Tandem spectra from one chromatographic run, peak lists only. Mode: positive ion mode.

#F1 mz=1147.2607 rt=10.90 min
Mass           rel. int. (%)
541.1190       100
542.1234       42
1078.2721      40
1079.2649      36
1077.2725      36
615.1412       36
1080.2720      33
543.1235       31
581.1113       31
467.0959       27
616.1320       17
541.0436       17
617.1398       15
1081.2616      14
544.1208       13
582.1096       12
655.1423       11
583.1243       10

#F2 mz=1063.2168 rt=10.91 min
Mass           rel. int. (%)
1063.2209      100
226.9479       19
725.5692       10
361.0130       8
595.4868       8
996.7582       8
493.0006       7
1061.2571      7
355.0573       6
641.5183       6
420.8713       6
98.0605        5
559.4052       5
158.9722       5
589.2770       5
923.7856       5
299.0500       5
490.9606       5

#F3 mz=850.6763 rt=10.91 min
Mass           rel. int. (%)
850.6809       100
146.9822       11
595.4738       10
226.9553       9
719.4150       8
299.0616       7
596.4659       7
573.4821       6
778.5150       6
719.4582       5
574.4796       5
784.5656       5
557.4501       5
720.4797       5
596.4249       4
262.0491       4
430.0952       4
780.5522       4

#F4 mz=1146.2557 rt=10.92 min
Mass           rel. int. (%)
541.1195       100
1079.2546      45
542.1157       40
1077.2668      40
1078.2638      32
543.1177       29
615.1376       27
616.1309       27
1080.2623      22
467.1018       22
581.1185       18
617.1360       16
582.1060       16
581.0852       13
1081.2595      11
508.0807       11
541.0292       11
583.0960       11

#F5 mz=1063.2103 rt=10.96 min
Mass           rel. int. (%)
1063.2120      100
226.9472       32
362.9276       11
790.5494       10
294.9415       10
357.0795       10
158.9704       9
447.8986       9
146.9825       9
726.5597       8
725.5411       7
802.4934       7
430.9047       7
239.0951       7
573.4841       6
826.4794       6
923.7786       6
1061.1749      6

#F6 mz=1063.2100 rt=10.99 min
Mass           rel. int. (%)
1063.1959      100
226.9478       42
294.9402       15
430.9165       12
725.5606       10
355.0548       9
996.7274       8
311.9273       7
158.9656       7
167.0502       6
362.9240       6
356.0565       6
135.0032       5
435.2342       5
266.9882       5
641.4694       5
666.4733       5
445.1363       5

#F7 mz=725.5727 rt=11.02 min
Mass           rel. int. (%)
656.5927       100
657.5906       49
542.4807       31
658.5969       23
666.4703       19
184.0731       19
146.9801       16
685.4330       16
543.4951       15
364.3183       11
660.5872       8
667.4889       8
657.4909       8
147.9819       7
656.4605       7
502.4816       7
686.4380       7
135.0074       6

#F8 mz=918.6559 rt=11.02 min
Mass           rel. int. (%)
850.6678       100
851.6703       59
850.5814       21
778.5439       20
226.9461       17
852.6664       16
852.7067       16
851.5501       12
779.5300       12
656.5921       11
317.2065       11
641.5209       10
146.9823       9
720.4540       9
916.2122       8
226.9058       7
176.0669       7
916.6967       7

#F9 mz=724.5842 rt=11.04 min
Mass           rel. int. (%)
656.5974       100
657.6004       60
542.4916       25
146.9800       15
685.4319       15
658.5955       13
666.4617       12
543.5048       9
542.4484       9
226.9414       9
686.4536       8
686.3813       8
660.5851       7
656.3849       6
668.4497       6
166.0742       5
658.5489       5
158.9673       5

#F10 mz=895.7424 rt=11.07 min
Mass           rel. int. (%)
895.7390       100
615.4925       64
641.5122       37
317.2062       27
319.2069       19
613.4749       18
616.4775       17
642.5138       16
226.9474       15
828.5536       15
639.5000       12
614.4756       10
645.4904       9
769.4860       9
829.5612       9
146.9845       8
828.4806       8
216.9294       8

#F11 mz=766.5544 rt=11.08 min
Mass           rel. int. (%)
630.5798       100
184.0748       26
631.5693       25
146.9839       25
226.9517       14
632.5858       11
630.4642       11
763.1710       8
764.1581       7
581.4518       6
135.0039       6
559.4547       5
705.4482       5
706.4584       5
631.5082       5
631.4519       4
362.9260       4
632.4926       4

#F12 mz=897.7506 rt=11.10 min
Mass           rel. int. (%)
895.7386       100
897.7382       60
615.4949       52
641.5184       47
616.4910       24
226.9470       19
317.2064       15
642.5193       14
828.5571       12
317.1599       10
645.4858       8
613.4572       8
319.2285       8
611.4531       8
643.5220       8
617.4879       7
641.4448       7
614.4491       6

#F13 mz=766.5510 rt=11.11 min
Mass           rel. int. (%)
630.5775       100
631.5828       31
764.1849       26
763.1771       25
184.0717       20
226.9541       19
146.9834       14
764.0898       8
559.4559       7
632.5919       7
581.4476       7
705.4300       6
764.0076       5
705.3832       5
764.5071       5
430.8855       4
706.4332       4
362.8614       4

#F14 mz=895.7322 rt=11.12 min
Mass           rel. int. (%)
895.7358       100
641.5068       45
615.4948       42
317.2099       42
226.9508       21
613.4767       17
319.2220       17
146.9805       14
611.4650       14
616.4799       13
828.5958       13
321.2447       12
642.5170       11
318.2077       11
639.4883       10
645.4537       10
612.4585       10
646.4869       10

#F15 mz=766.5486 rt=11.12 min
Mass           rel. int. (%)
764.1772       100
630.5815       70
763.1760       64
631.5810       35
184.0715       32
146.9814       28
226.9543       24
581.4579       21
632.5916       13
705.4508       9
765.0356       8
631.4844       7
630.4556       6
581.3842       6
582.4601       5
559.4831       5
764.5302       5
294.9357       5

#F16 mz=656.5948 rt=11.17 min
Mass           rel. int. (%)
656.5955       100
627.5643       2
158.9682       2
135.0020       2
226.9364       2
626.5743       2
626.5209       2
654.3829       1
653.6146       1

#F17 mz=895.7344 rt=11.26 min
Mass           rel. int. (%)
895.7404       100
615.4918       33
317.2069       29
641.5093       26
642.5076       21
828.5399       13
613.4927       13
226.9546       12
643.5148       11
645.4777       11
616.4886       9
639.4865       9
829.5379       9
611.4617       9
641.4373       8
318.2047       7
612.4630       7
321.2299       7

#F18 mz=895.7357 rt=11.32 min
Mass           rel. int. (%)
895.7411       100
615.4971       39
317.2100       39
641.5132       35
642.5116       28
615.4504       16
828.5637       15
319.2249       13
226.9456       13
616.4985       11
646.5017       11
146.9834       9
321.2383       9
613.4827       9
611.4689       8
318.2175       8
769.4124       8
640.4797       8

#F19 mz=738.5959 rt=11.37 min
Mass           rel. int. (%)
670.6089       100
671.6118       42
672.6223       20
184.0723       17
670.4984       10
670.4435       5
671.4137       3
226.9326       3
673.5706       3
309.1642       3
673.6268       3
107.9668       3
132.9858       2
671.4731       2
536.3062       2

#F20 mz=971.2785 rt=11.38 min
Mass           rel. int. (%)
971.2771       100
226.9498       43
355.0678       27
356.0618       26
357.0721       18
239.0914       16
361.0265       16
372.0998       16
359.0300       15
360.0248       15
431.0785       14
765.5414       12
429.0948       11
836.6740       11
299.0637       10
753.5203       10
430.9089       9
764.5326       9

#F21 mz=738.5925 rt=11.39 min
Mass           rel. int. (%)
670.6050       100
671.6048       41
672.6090       11
184.0724       7
673.6181       3
671.4097       2
146.9697       2
674.6228       2
226.9524       2

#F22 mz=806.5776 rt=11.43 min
Mass           rel. int. (%)
670.6040       100
671.6130       44
184.0712       27
146.9794       19
672.6194       16
620.4712       6
621.4797       6
671.5013       5
672.5536       5
804.5526       5
621.4380       4
622.4815       3
743.4512       3
184.0083       2
620.3865       2
672.4830       2
627.5034       2
619.4589       2

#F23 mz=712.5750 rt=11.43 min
Mass           rel. int. (%)
644.5906       100
645.5962       63
646.6094       11
644.4659       5
644.4221       4
146.9787       3
421.2185       3
709.1516       3
709.0450       2
240.0950       2
645.4308       2
645.3180       2

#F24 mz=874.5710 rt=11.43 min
Mass           rel. int. (%)
226.9519       100
158.9640       97
670.6047       43
146.9813       19
672.6194       13
615.4941       12
671.6180       10
745.4583       8
670.4976       8
619.4374       7
622.4763       7
871.7265       6
617.5022       5
804.5101       5
621.4891       5
616.4669       5
227.9478       5
802.5270       5

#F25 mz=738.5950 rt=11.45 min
Mass           rel. int. (%)
670.6088       100
671.6118       51
672.6154       11
672.4999       2
671.4503       2

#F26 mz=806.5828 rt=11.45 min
Mass           rel. int. (%)
670.6060       100
671.6119       45
184.0714       22
146.9830       8
672.6154       5
672.5774       4
621.4785       3
745.4696       3
619.4719       3
620.4847       3
185.0745       3
804.5298       2
673.6301       2
146.9520       2
622.4973       2
670.4158       2
599.4866       2

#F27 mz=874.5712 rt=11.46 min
Mass           rel. int. (%)
226.9506       100
158.9631       86
670.6077       27
671.6003       15
615.4943       11
146.9791       10
872.7403       5
804.5128       5
672.6141       5
615.4376       5
670.5103       5
621.4695       5
802.5303       4
744.4655       4
587.4513       4
619.4659       4
616.4964       4
672.5479       3

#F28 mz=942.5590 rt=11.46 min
Mass           rel. int. (%)
226.9496       100
158.9653       30
294.9369       17
670.6119       17
671.6069       8
672.6326       4
939.7646       4
228.9503       2
227.9574       2
622.4652       2
810.5342       2
615.4821       2
159.9659       2
146.9840       2
619.4143       2

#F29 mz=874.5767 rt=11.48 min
Mass           rel. int. (%)
226.9505       100
158.9643       78
670.6076       39
671.6063       11
615.4984       7
670.5190       7
744.4683       6
146.9837       5
616.5005       5
672.6028       4
587.4532       4
804.5453       4
805.5652       3
227.9571       3
671.5416       3
617.4947       3
872.7694       3
620.4598       3

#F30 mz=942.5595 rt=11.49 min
Mass           rel. int. (%)
226.9509       100
158.9623       27
670.6169       14
671.6171       10
294.9252       7
294.9416       7
672.6201       5
159.9691       4
619.4662       3
939.7758       3
621.4968       2
670.5105       2

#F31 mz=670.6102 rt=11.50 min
Mass           rel. int. (%)
670.6105       100
670.3724       1

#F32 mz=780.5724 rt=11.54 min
Mass           rel. int. (%)
644.5974       100
645.5991       46
184.0730       38
146.9828       26
595.4698       16
719.4600       11
778.5372       10
646.5993       10
596.4665       8
573.4946       7
720.4604       4
574.4850       3
237.2176       3
647.6121       3
721.4693       2

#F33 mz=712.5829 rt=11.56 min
Mass           rel. int. (%)
644.5914       100
645.5975       48
646.5994       12

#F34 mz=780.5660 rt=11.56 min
Mass           rel. int. (%)
644.5943       100
645.6006       44
184.0721       26
146.9804       20
595.4745       14
646.5922       9
719.4589       9
778.5433       6
596.4758       6
573.4831       6
720.4725       4
644.4316       4
574.4791       3
597.4643       2

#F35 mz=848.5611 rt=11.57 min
Mass           rel. int. (%)
158.9642       100
226.9525       84
644.5932       49
146.9833       23
645.5853       20
778.5314       17
595.4705       16
719.4664       16
644.5215       9
573.4840       9
227.9453       7
779.5168       6
720.4650       5
719.3943       5
226.9014       5
199.1348       5
596.4815       4
574.4656       4

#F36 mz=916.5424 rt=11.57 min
Mass           rel. int. (%)
226.9505       100
158.9655       29
644.5947       13
645.5955       8
778.5419       7
294.9451       7
227.9558       4
779.5110       4
226.8850       4
719.4603       4
146.9838       3
913.7394       3
779.5562       3
595.4528       2
913.6400       2

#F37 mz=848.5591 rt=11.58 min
Mass           rel. int. (%)
158.9647       100
226.9512       95
644.5997       31
146.9819       23
645.6030       20
595.4706       15
778.5230       15
779.5349       14
719.4580       9
596.4676       7
644.4982       6
646.6155       5
720.4833       4
719.4039       4
227.9592       4
780.5646       4
778.4626       3
645.4963       3

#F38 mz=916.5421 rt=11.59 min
Mass           rel. int. (%)
226.9509       100
158.9625       28
644.5952       15
294.9312       8
645.5981       7
778.5345       6
146.9818       5
595.4685       5
719.4571       4
779.5377       4
227.9524       3
913.7532       3
645.5533       3
778.4491       3
573.4911       3
720.4758       2
912.7806       2
912.7415       2

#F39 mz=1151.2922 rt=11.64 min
Mass           rel. int. (%)
1151.2894      100
355.0682       33
226.9500       29
371.1022       25
357.0646       25
299.0603       22
447.1142       20
356.0735       16
362.9238       15
359.0297       15
360.0266       14
358.0656       12
373.0994       12
429.0764       11
372.1145       11
300.0620       10
431.0835       10
430.0787       10

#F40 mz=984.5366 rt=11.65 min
Mass           rel. int. (%)
226.9520       100
158.9638       22
294.9378       10
778.5460       10
644.5936       10
645.5887       9
146.9826       7
355.0619       7
779.5588       6
227.9528       5
595.4781       4
371.1007       4
158.9126       4
372.1103       4
720.4739       4
359.0288       3
362.9258       3
365.1368       3

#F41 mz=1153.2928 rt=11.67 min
Mass           rel. int. (%)
1153.2930      100
1151.2896      87
373.0943       9
1151.0887      7
355.0724       7
356.0699       6
371.0949       5
357.0661       5
226.9478       4
361.0211       3
430.0946       3
429.0869       3
446.1141       3
359.0309       3
358.0653       3
374.0847       2
1150.9709      2
300.0675       2

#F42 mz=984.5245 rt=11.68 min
Mass           rel. int. (%)
226.9505       100
158.9635       28
778.5558       22
778.5200       16
644.5897       16
779.5389       13
294.9365       9
719.4560       9
146.9814       8
595.4687       8
362.9254       7
780.5449       7
355.0814       6
720.4751       6
778.4143       6
355.0562       6
779.4504       5
645.5734       5

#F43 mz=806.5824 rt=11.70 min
Mass           rel. int. (%)
670.6066       100
671.6069       66
184.0708       43
146.9814       27
621.4758       16
672.6017       15
622.4932       11
746.4915       7
226.9515       7
619.4680       6
146.9518       6
620.4018       6
185.0761       5
670.3792       5
599.5005       4
185.0580       4
600.4860       4
804.5005       4

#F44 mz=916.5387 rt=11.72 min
Mass           rel. int. (%)
226.9512       100
158.9635       32
778.5394       18
779.5347       14
644.5749       13
146.9813       8
595.4586       8
294.9316       7
596.4593       7
645.5906       6
719.4637       6
720.4783       6
913.7075       5
573.4858       5
159.9698       4
227.9577       3
780.4772       3
226.8597       3

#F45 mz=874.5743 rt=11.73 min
Mass           rel. int. (%)
226.9486       100
158.9632       92
146.9855       33
615.5004       25
670.6049       23
671.6040       23
804.5481       21
621.4862       11
270.9636       10
622.4635       8
226.9122       8
871.7507       8
146.9572       7
745.4700       7
805.5575       7
627.5236       6
802.5207       6
263.2329       6

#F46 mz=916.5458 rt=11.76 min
Mass           rel. int. (%)
226.9514       100
158.9642       38
778.5455       27
146.9816       18
779.5438       18
644.5944       15
719.4642       14
595.4681       13
913.7369       8
720.4544       8
645.5932       6
294.9434       6
573.4702       6
913.6763       6
779.4904       5
158.9206       5
780.5422       5
721.4761       5

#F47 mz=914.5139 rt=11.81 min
Mass           rel. int. (%)
226.9496       100
778.5359       75
158.9637       44
595.4698       23
779.5278       23
644.5792       21
719.4440       20
720.4733       13
779.4715       13
911.7552       12
911.6136       11
146.9793       11
596.4571       10
573.4876       10
595.4101       8
912.7375       7
780.5488       7
597.4188       6

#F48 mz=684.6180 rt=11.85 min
Mass           rel. int. (%)
684.6264       100
364.3245       5
310.9230       4
150.1014       4

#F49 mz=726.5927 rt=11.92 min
Mass           rel. int. (%)
658.6077       100
184.0724       39
659.6112       38
666.4795       18
542.4890       12
685.4415       10
658.5042       10
660.5913       8
542.4385       5
667.4609       5
658.4368       5
685.3984       5
659.4948       5
543.4954       4
146.9826       4
226.9548       4
686.4366       4
660.5404       4

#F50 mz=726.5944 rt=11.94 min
Mass           rel. int. (%)
658.6065       100
659.6138       46
184.0712       29
542.4860       11
666.4778       9
660.6078       9
543.5018       7
685.4319       6
659.4943       5
146.9814       5
686.4457       4
184.0385       3
686.3981       3
667.3948       2
542.4123       2
146.9587       2
389.2061       2
660.5339       2

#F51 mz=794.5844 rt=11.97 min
Mass           rel. int. (%)
658.6082       100
659.6017       50
660.6142       10
659.5164       6
146.9796       5
184.0738       5
608.4812       4
657.5902       3
666.4712       3
158.9607       3
725.5435       2
542.4890       2
725.4841       2

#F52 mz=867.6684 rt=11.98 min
Mass           rel. int. (%)
799.6761       100
800.6561       50
801.6925       14
802.5341       12
158.9682       12
549.4780       11
743.4547       11
799.5511       11
146.9731       9
543.4276       9
158.9556       8
802.4796       8
521.4489       8
804.5356       8
599.5096       7
615.4949       6
544.4550       6
864.7035       6

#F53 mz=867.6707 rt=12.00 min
Mass           rel. int. (%)
799.6695       100
800.6683       49
226.9502       32
802.5344       13
619.4668       13
146.9794       12
799.5701       11
543.4434       10
521.4601       9
804.5673       9
801.7014       8
801.6658       8
621.4756       8
550.4816       8
549.4877       7
615.4902       7
523.4857       6
545.4307       6

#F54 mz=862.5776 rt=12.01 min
Mass           rel. int. (%)
226.9512       100
158.9644       76
658.6117       22
659.6104       19
799.6605       16
660.6176       9
799.6169       9
184.0701       9
658.4816       7
658.5369       7
184.0537       6
146.9835       6
799.5755       6
595.4727       5
725.5589       5
241.1315       5
290.2121       5
607.4598       5

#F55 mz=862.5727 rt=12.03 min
Mass           rel. int. (%)
158.9637       100
226.9499       71
658.6130       32
799.6807       13
659.6042       12
726.5193       8
666.4804       8
542.5082       7
146.9784       5
658.5181       5
535.4688       5
660.5756       4
236.0221       4
608.4648       4
495.0350       4
860.6177       4
543.5117       4
164.9921       4

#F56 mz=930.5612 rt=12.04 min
Mass           rel. int. (%)
226.9513       100
158.9645       26
658.6116       13
294.9366       10
926.7910       7
659.6174       7
927.8151       5
158.9282       4
927.7379       4
725.5690       4
109.0924       3
146.9768       3
226.8734       3
294.8977       3
726.5869       3
227.9531       3
660.5874       3
751.5083       3

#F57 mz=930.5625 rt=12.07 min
Mass           rel. int. (%)
226.9508       100
158.9618       24
658.5989       14
927.7752       8
659.6134       8
294.9409       7
926.8303       4
725.5658       4
928.7699       4
725.5226       3
146.9840       3
799.6622       3
926.6769       3
680.5887       3
666.4913       3
778.5368       2
926.7626       2
294.9002       2

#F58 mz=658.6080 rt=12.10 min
Mass           rel. int. (%)
658.6083       100

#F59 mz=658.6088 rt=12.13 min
Mass           rel. int. (%)
658.6096       100
658.4352       3
658.3264       1

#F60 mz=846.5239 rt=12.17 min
Mass           rel. int. (%)
778.5372       100
146.9822       69
595.4646       51
779.5403       50
719.4669       47
573.4855       30
596.4808       25
720.4680       25
780.5335       15
778.3962       11
184.0759       9
719.3762       9
574.4840       8
597.4866       7
717.4499       5
721.4698       4
164.9922       3
778.3215       3

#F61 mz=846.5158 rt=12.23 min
Mass           rel. int. (%)
778.5295       100
595.4655       66
146.9800       58
719.4601       56
779.5354       46
720.4581       22
596.4700       20
573.4832       20
780.5390       15
226.9502       13
574.4829       8
721.4644       7
597.4752       7
778.3735       5
164.9881       4
158.9628       4
362.9184       3
463.2254       3

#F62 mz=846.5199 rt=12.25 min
Mass           rel. int. (%)
778.5343       100
146.9813       69
595.4665       62
719.4620       59
779.5383       52
720.4658       27
596.4670       22
573.4838       20
226.9489       18
780.5375       11
574.4830       6
721.4556       6
164.9897       5
362.9234       5
430.9070       5
597.4748       4
719.3278       4
184.0719       3

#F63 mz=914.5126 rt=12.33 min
Mass           rel. int. (%)
778.5349       100
146.9805       56
595.4683       47
779.5400       43
719.4598       40
720.4636       27
596.4714       25
226.9514       20
780.5539       14
573.4748       12
200.9500       9
362.9299       8
720.4163       8
779.4438       8
597.4833       7
574.4825       7
778.4088       5
597.4301       5

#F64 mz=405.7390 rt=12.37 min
Mass           rel. int. (%)
333.1485       100
184.0724       77
163.0171       55
189.0080       36
335.1637       32
332.1411       24
125.0006       22
181.0253       20
331.1354       20
334.1534       20
169.0176       19
327.1597       16
157.0143       16
191.0039       15
174.9891       15
185.0025       14
281.0981       14
334.1153       14

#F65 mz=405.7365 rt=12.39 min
Mass           rel. int. (%)
333.1507       100
163.0147       71
184.0744       70
125.0008       42
347.1894       34
189.0043       32
335.1627       22
203.0188       22
331.1361       21
327.1638       20
332.1525       19
351.1654       19
183.0283       17
334.1568       16
229.0528       16
225.0327       15
283.1002       15
256.0109       14

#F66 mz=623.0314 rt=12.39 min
Mass           rel. int. (%)
540.0037       100
623.0306       93
477.9886       34
558.0168       28
415.9691       19
393.9655       19
475.9911       18
331.9576       18
455.9815       16
541.0029       11
413.9739       9
478.9864       9
351.9619       8
289.9450       7
290.9243       7
457.9782       7
329.9596       6
184.0764       6

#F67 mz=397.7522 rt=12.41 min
Mass           rel. int. (%)
335.1917       100
317.1805       75
337.2024       45
184.0739       27
163.0154       24
336.1927       22
318.1784       15
319.1896       14
181.0278       13
313.1982       11
256.0068       11
358.2116       10
331.1863       10
125.0033       10
329.1954       7
311.1884       7
115.9614       7
107.0838       6

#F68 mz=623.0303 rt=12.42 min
Mass           rel. int. (%)
623.0335       100
540.0050       76
477.9906       32
558.0177       26
475.9991       22
393.9708       19
455.9843       16
413.9751       14
331.9566       12
415.9656       10
541.0045       9
351.9585       7
457.9763       7
291.9427       6
478.9762       6
373.9616       6
539.9125       5
125.9923       5

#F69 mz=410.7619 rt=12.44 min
Mass           rel. int. (%)
337.2026       100
338.2054       17
319.1896       17
163.0164       17
339.2192       13
355.2113       12
341.1802       11
360.2163       11
264.2733       11
258.0409       10
339.1939       9
264.2505       9
335.1899       9
198.9621       8
317.1773       8
216.9795       8
181.0290       7
124.9958       7

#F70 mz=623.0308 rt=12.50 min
Mass           rel. int. (%)
540.0040       100
623.0310       88
477.9856       43
558.0139       31
393.9674       25
475.9903       23
455.9845       18
415.9706       13
541.0090       12
413.9759       12
331.9555       11
351.9605       10
289.9445       10
457.9822       8
353.9555       8
269.9390       6
478.9816       6
274.9336       5

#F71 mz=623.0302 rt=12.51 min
Mass           rel. int. (%)
540.0054       100
623.0319       87
477.9864       42
558.0158       36
475.9911       26
393.9695       25
455.9792       20
413.9742       17
415.9696       17
541.0081       16
331.9534       10
289.9466       10
351.9575       10
457.9790       8
291.9383       7
353.9521       6
395.9581       6
125.9895       6

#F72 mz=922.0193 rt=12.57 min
Mass           rel. int. (%)
922.0130       100
301.1407       17
302.1379       11
622.0258       10
680.7415       7
659.2734       6
806.3524       5
570.2997       4
125.9907       4
814.6008       4
741.1702       4

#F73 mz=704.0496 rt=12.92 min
Mass           rel. int. (%)
644.0139       100
645.0204       16
184.0780       15
602.0399       9
184.0585       8
505.0179       6
643.8887       6
601.9644       6
133.9772       6
484.9620       6
504.7267       6

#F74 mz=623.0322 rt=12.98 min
Mass           rel. int. (%)
540.0054       100
623.0314       96
558.0187       36
477.9858       34
475.9920       23
393.9694       21
455.9860       20
413.9761       14
415.9721       12
331.9536       11
541.0061       11
351.9581       8
289.9414       8
457.9803       7
269.9377       6
395.9641       5
478.9893       5
373.9665       5

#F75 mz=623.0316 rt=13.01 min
Mass           rel. int. (%)
540.0063       100
623.0337       80
477.9894       39
558.0167       30
393.9681       22
455.9858       21
475.9931       18
541.0070       14
415.9749       13
413.9769       13
331.9530       10
457.9827       8
351.9598       7
289.9472       6
478.9935       6
353.9523       5
287.9483       4
559.0209       4

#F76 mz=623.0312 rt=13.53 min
Mass           rel. int. (%)
540.0057       100
623.0317       83
477.9896       38
558.0173       31
475.9935       23
393.9692       22
455.9870       20
413.9767       15
415.9705       14
331.9538       13
541.0083       11
351.9559       9
457.9871       7
289.9444       7
329.9557       6
478.9870       5
290.9280       5
269.9384       5

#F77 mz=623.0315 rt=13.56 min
Mass           rel. int. (%)
540.0063       100
623.0322       89
558.0167       39
477.9874       37
475.9924       26
393.9701       26
455.9867       20
413.9760       18
415.9743       14
331.9528       13
541.0118       13
289.9424       9
351.9585       9
457.9800       6
291.9355       6
353.9539       5
478.9816       5
559.0215       5

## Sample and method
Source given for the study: animalia
MS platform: maXis
Preparation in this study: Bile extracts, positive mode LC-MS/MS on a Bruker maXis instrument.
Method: positive mode LC-MS/MS, maXis
Material: bile
Study: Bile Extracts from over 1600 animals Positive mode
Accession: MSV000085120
